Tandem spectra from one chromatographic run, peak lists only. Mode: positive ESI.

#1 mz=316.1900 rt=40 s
M/Z,Abund
86.096,18
98.060,2
116.071,5
183.149,17
185.092,4
203.103,100
211.144,16
298.175,3
316.186,16

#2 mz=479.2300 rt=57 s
M/Z,Abund
86.096,45
96.044,7
122.060,9
132.102,10
138.053,13
154.084,13
166.086,5
169.061,5
179.082,8
183.113,11
199.108,8
200.139,25
219.077,9
224.140,8
225.124,6
228.134,13
230.139,6
231.142,6
236.103,10
242.150,17
251.136,100
252.134,10
264.098,12
267.133,5
270.144,9
280.137,5
300.155,10
309.144,6
310.139,11
326.171,6
378.166,13
390.164,6
395.195,55
407.193,12
425.205,17
443.219,12

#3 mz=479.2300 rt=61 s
M/Z,Abund
86.096,40
96.044,5
122.060,5
132.102,9
138.053,13
154.084,14
165.066,5
169.060,5
179.082,6
183.113,8
186.087,5
199.108,7
200.139,22
207.113,5
219.077,6
224.139,6
228.134,12
236.103,6
242.150,15
251.137,100
252.134,10
264.098,8
267.134,6
270.145,7
279.133,6
280.137,8
300.156,8
310.139,12
378.166,10
390.166,6
395.196,50
407.194,8
408.176,5
425.206,14
443.220,8
461.227,7

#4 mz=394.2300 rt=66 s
M/Z,Abund
81.034,4
86.097,11
87.100,4
116.071,3
150.091,4
151.095,4
164.107,11
165.111,13
195.121,2
196.097,5
196.133,2
197.100,7
197.137,4
211.116,2
213.132,4
230.139,4
231.142,6
231.170,3
232.174,5
264.179,9
308.168,4
309.180,7
310.183,100
312.200,2
322.184,2
340.195,13
358.204,26
376.215,7

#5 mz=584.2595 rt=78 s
M/Z,Abund
84.045,100
86.097,43
97.028,31
101.071,31
120.081,75
126.055,38
129.066,45
130.050,33
132.102,47
147.076,62
166.086,82
179.082,50
192.066,75
197.128,41
207.077,53
219.077,77
220.061,38
232.097,41
237.088,44
240.098,68
242.150,86
243.134,87
260.160,45
277.118,48
302.169,40
304.130,38
338.171,76
348.119,31
355.128,42
466.162,35
483.186,31
495.184,33
500.214,54
512.213,32
530.228,47
548.239,32

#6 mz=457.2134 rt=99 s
M/Z,Abund
81.034,3
86.096,5
96.044,9
107.049,7
121.065,9
122.060,2
130.086,3
136.076,39
138.055,7
148.076,2
159.080,4
164.107,4
187.075,12
199.108,3
210.112,22
212.128,3
214.086,16
218.081,3
244.096,3
258.133,3
262.107,5
279.133,2
280.117,11
295.164,12
297.144,7
327.170,7
355.165,3
373.176,100
375.191,2
385.176,2
403.186,18
421.197,21
439.207,7

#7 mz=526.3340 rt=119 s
M/Z,Abund
86.097,46
98.060,25
110.071,6
126.055,26
130.086,14
138.053,11
167.118,5
169.134,61
183.149,95
188.092,6
195.113,13
197.129,52
201.123,5
211.144,82
213.123,7
219.134,7
263.139,9
267.168,9
270.131,12
285.123,14
294.181,16
298.176,10
308.196,16
309.178,14
313.119,11
316.187,41
319.163,11
333.145,9
364.221,15
379.271,10
406.231,30
407.266,19
413.240,100
429.221,8
442.197,8
490.253,13

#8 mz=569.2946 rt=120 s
M/Z,Abund
81.034,4
85.028,2
86.097,11
108.044,2
135.080,2
164.107,25
194.117,3
196.133,5
210.113,19
212.128,4
213.123,3
230.139,3
245.186,6
263.139,11
277.191,6
323.196,100
353.207,12
371.218,11
389.228,4

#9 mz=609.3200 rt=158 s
M/Z,Abund
86.096,4
99.055,4
116.071,2
120.081,2
122.060,3
152.071,6
154.086,3
164.107,2
170.081,3
188.092,22
194.117,2
206.102,3
212.128,6
230.139,4
235.144,21
237.160,8
247.144,4
255.170,2
263.139,100
265.154,25
275.139,5
283.165,20
293.149,20
301.175,8
311.159,6
329.170,4
525.271,5
555.283,4

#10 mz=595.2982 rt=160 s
M/Z,Abund
85.040,3
86.096,5
116.071,3
120.081,3
174.076,5
221.129,18
249.123,6
251.139,18
261.123,2
263.139,100
269.149,16
279.134,11
287.160,5
297.144,5
511.256,4
541.265,3

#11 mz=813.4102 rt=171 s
M/Z,Abund
85.028,4
86.096,13
120.081,4
136.076,3
141.102,9
145.029,5
147.044,26
147.075,3
162.055,6
164.107,25
176.107,3
177.054,22
194.118,40
196.133,4
212.129,18
213.123,16
230.138,37
261.159,4
263.139,100
277.191,52
279.206,11
289.191,4
291.170,4
305.186,27
307.201,51
317.187,4
325.212,5
335.196,41
353.203,3
374.180,3
391.200,9
392.191,15
487.263,3
567.318,13
579.310,4
597.325,17

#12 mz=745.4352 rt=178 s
M/Z,Abund
86.097,31
179.082,9
183.149,7
188.092,5
207.077,48
209.092,13
219.077,17
227.103,10
229.155,100
237.087,49
242.150,6
245.114,6
255.097,26
273.108,28
292.166,6
304.164,13
320.160,37
322.175,10
332.161,14
340.186,5
342.240,17
350.171,34
357.212,5
358.197,4
368.183,8
386.193,20
405.250,6
417.249,6
433.244,24
435.262,6
445.246,9
463.255,28
499.277,9
661.391,4
673.391,6
691.402,5

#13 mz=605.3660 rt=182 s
M/Z,Abund
86.096,3
120.080,1
169.058,1
236.137,4
251.135,1
263.147,3
264.133,1
282.142,6
349.221,9
364.221,1
377.217,2
395.227,13
491.297,1
492.279,41
605.364,100

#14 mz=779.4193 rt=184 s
M/Z,Abund
86.096,26
126.055,6
162.055,5
164.107,8
183.149,5
192.065,6
194.117,16
209.093,6
209.128,26
212.128,6
221.128,7
225.122,6
229.154,14
230.139,11
239.139,30
242.151,8
257.149,7
263.139,100
292.165,23
304.164,8
305.148,8
315.132,7
320.160,42
322.176,29
332.160,24
333.144,5
340.186,10
350.171,58
355.233,5
368.181,15
376.223,15
386.191,6
433.245,25
445.246,7
463.255,50
725.388,9

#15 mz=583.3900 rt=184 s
M/Z,Abund
86.096,97
110.071,12
120.081,2
145.029,2
177.055,10
178.123,10
183.149,7
194.118,3
197.129,5
211.144,4
214.155,2
226.119,2
229.155,100
242.150,39
327.238,8
335.195,8
342.240,7
355.234,8

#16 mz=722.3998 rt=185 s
M/Z,Abund
86.097,11
120.081,4
152.070,7
170.081,6
185.128,2
188.092,4
194.117,6
212.128,4
230.139,13
235.144,13
263.139,100
265.154,32
275.138,6
283.165,23
293.149,24
301.175,7
311.160,16
329.169,8
376.224,18
388.222,2
406.235,17
424.245,5
442.255,4
638.355,2
650.356,4
668.365,5

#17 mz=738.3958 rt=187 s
M/Z,Abund
81.034,3
84.045,2
86.096,23
101.072,3
120.081,3
146.060,4
147.044,5
162.055,5
164.107,2
173.129,3
177.054,4
183.150,4
194.118,5
204.086,3
207.065,3
229.154,3
251.139,12
261.123,6
263.139,100
279.134,11
281.150,26
291.135,4
299.160,15
309.146,28
317.171,6
324.184,4
327.155,11
345.166,3
376.224,14
392.219,5
404.215,4
422.230,20
496.799,3

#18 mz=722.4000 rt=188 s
M/Z,Abund
86.096,11
120.081,3
141.102,2
170.081,6
183.149,3
185.128,3
188.092,3
194.118,6
211.143,3
212.128,3
217.134,2
229.155,2
230.138,8
235.144,20
255.170,2
263.139,100
265.154,40
275.138,6
283.164,21
293.149,33
301.175,9
311.160,18
329.170,7
376.224,23
406.234,26
424.243,8
638.353,2

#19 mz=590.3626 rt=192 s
M/Z,Abund
86.096,35
116.071,4
120.081,3
128.070,3
162.055,3
187.145,15
188.068,2
197.129,9
211.144,3
214.107,3
215.139,13
217.134,4
242.102,11
245.129,2
260.112,10
261.120,9
263.139,100
310.213,3
315.167,3
341.148,2
369.179,10
376.223,9
383.194,9
408.188,18
428.252,22
440.250,3
451.903,2
470.220,12
470.265,14
477.303,3

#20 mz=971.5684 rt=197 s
M/Z,Abund
86.096,43
109.028,6
146.060,8
147.044,6
156.076,5
157.097,21
162.055,29
177.055,8
183.149,63
185.092,23
190.050,6
192.067,5
201.123,8
207.066,6
211.144,71
221.129,40
229.155,96
249.124,28
251.139,100
269.149,41
279.133,75
280.165,22
287.160,7
297.143,21
298.176,84
316.185,31
362.209,10
392.218,41
393.250,7
411.260,7
425.325,5
526.324,91
558.355,6
671.375,24
689.385,7
917.528,8

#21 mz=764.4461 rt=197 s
M/Z,Abund
86.096,26
120.081,4
136.018,3
146.061,5
162.056,5
164.107,13
183.149,7
194.118,34
211.145,7
212.128,30
229.155,12
230.138,50
263.139,100
264.124,4
277.191,34
279.206,3
289.191,6
297.139,3
305.184,20
307.202,76
317.188,5
325.213,40
335.197,43
341.188,4
343.222,12
353.209,20
369.178,4
376.223,24
418.270,18
448.280,26
466.292,5
484.303,4
573.447,3
628.391,3

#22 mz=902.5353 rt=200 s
M/Z,Abund
85.947,2
86.096,4
106.092,2
147.043,3
154.142,3
177.055,5
207.065,4
376.218,2
447.189,13
448.193,15
477.199,10
478.203,10
559.356,5
646.388,6
789.448,12
902.533,100

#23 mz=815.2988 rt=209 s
M/Z,Abund
86.097,4
120.946,4
128.932,4
162.056,5
224.141,4
227.783,4
263.140,7
366.997,5
477.200,58
493.673,4
702.416,6
815.299,100

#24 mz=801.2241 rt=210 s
M/Z,Abund
86.096,9
145.029,4
177.054,7
343.079,9
535.667,4
537.134,17
555.148,69
801.221,100

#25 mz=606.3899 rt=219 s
M/Z,Abund
81.070,3
86.096,27
88.039,4
93.070,2
97.028,3
127.038,3
132.102,15
143.057,2
144.103,3
161.068,2
164.107,3
194.117,4
210.113,8
212.128,16
230.139,57
248.150,4
258.133,53
276.144,100
277.216,11
294.154,8
295.225,2
444.520,2
504.331,11
519.446,2
534.338,3
552.352,7
570.362,8
595.974,2
601.699,2

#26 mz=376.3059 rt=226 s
M/Z,Abund
87.934,6
120.081,10
183.150,15
192.994,8
211.143,12
263.139,100
300.217,9
325.881,8

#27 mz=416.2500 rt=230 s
M/Z,Abund
81.070,2
132.011,21
184.115,5
187.079,17
189.113,2
230.121,100
277.215,6

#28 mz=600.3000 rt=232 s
M/Z,Abund
81.070,4
93.070,4
95.085,3
107.086,5
109.101,3
121.101,4
168.084,4
224.111,6
231.044,6
242.121,20
270.103,3
275.199,7
282.151,10
293.211,2
344.140,9
350.215,16
368.225,8
384.173,10
385.178,2
453.242,100
525.260,5
600.295,4

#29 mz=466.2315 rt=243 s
M/Z,Abund
148.112,12
176.107,11
188.068,12
204.102,3
229.174,3
261.021,2
275.137,23
422.205,100
466.232,29

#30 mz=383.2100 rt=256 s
M/Z,Abund
140.145,9
195.099,19
229.075,75
247.084,19
265.111,26
283.122,100
333.173,57
333.207,16
351.184,65

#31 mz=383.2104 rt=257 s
M/Z,Abund
82.101,10
91.925,17
195.099,70
227.123,16
229.074,50
247.085,16
265.111,25
269.108,15
283.121,100
301.131,20
333.172,54
351.185,20
365.230,68

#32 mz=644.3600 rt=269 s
M/Z,Abund
305.084,100
362.267,11
524.992,6
557.633,6
644.355,76

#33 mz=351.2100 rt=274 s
M/Z,Abund
90.977,27
263.132,25
281.142,100

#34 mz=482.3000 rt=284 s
M/Z,Abund
84.045,3
86.060,3
143.032,12
186.076,2
206.103,10
207.106,8
208.108,6
210.073,6
320.256,32
332.255,3
344.306,4
362.267,100
392.277,10
428.325,4
446.286,18
446.340,10
464.349,21

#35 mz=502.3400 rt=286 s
M/Z,Abund
81.070,9
95.086,1
121.101,2
143.032,6
160.043,3
262.073,1
277.216,2
280.087,1
340.282,24
382.293,56
412.304,6
466.314,15
502.335,100

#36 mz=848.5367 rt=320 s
M/Z,Abund
81.070,4
86.096,38
95.085,4
146.982,100
184.073,36
465.233,3
575.504,22
597.487,53
721.479,44
780.552,83

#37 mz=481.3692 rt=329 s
M/Z,Abund
86.097,100
88.112,4
106.050,2
201.123,3
317.245,3
348.327,22
376.321,5
463.352,3

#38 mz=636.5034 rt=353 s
M/Z,Abund
87.044,9
173.976,2
176.144,2
205.171,9
244.170,7
262.181,14
289.191,44
290.175,3
317.186,44
317.721,2
335.196,100
394.763,2

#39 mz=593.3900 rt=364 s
M/Z,Abund
81.070,4
82.870,2
88.977,2
90.933,2
95.967,2
103.858,2
149.059,4
166.851,2
185.081,2
190.927,3
213.077,20
233.191,3
266.209,3
335.218,3
336.223,6
337.224,6
421.259,4
533.379,12
593.389,100

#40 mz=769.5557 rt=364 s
M/Z,Abund
77.934,5
100.113,8
242.154,14
270.148,25
273.160,7
288.159,31
306.170,11
316.154,15
334.164,88
352.176,100
408.236,22
471.845,8
496.914,8
574.599,7
624.779,8
699.746,9

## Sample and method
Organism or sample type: Zea mays
MS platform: Q-Exactive
Preparation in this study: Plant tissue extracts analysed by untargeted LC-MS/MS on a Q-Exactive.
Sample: treatment: uninoculated control; time: time point T3; material: seed
Title: Corn Time Laps II
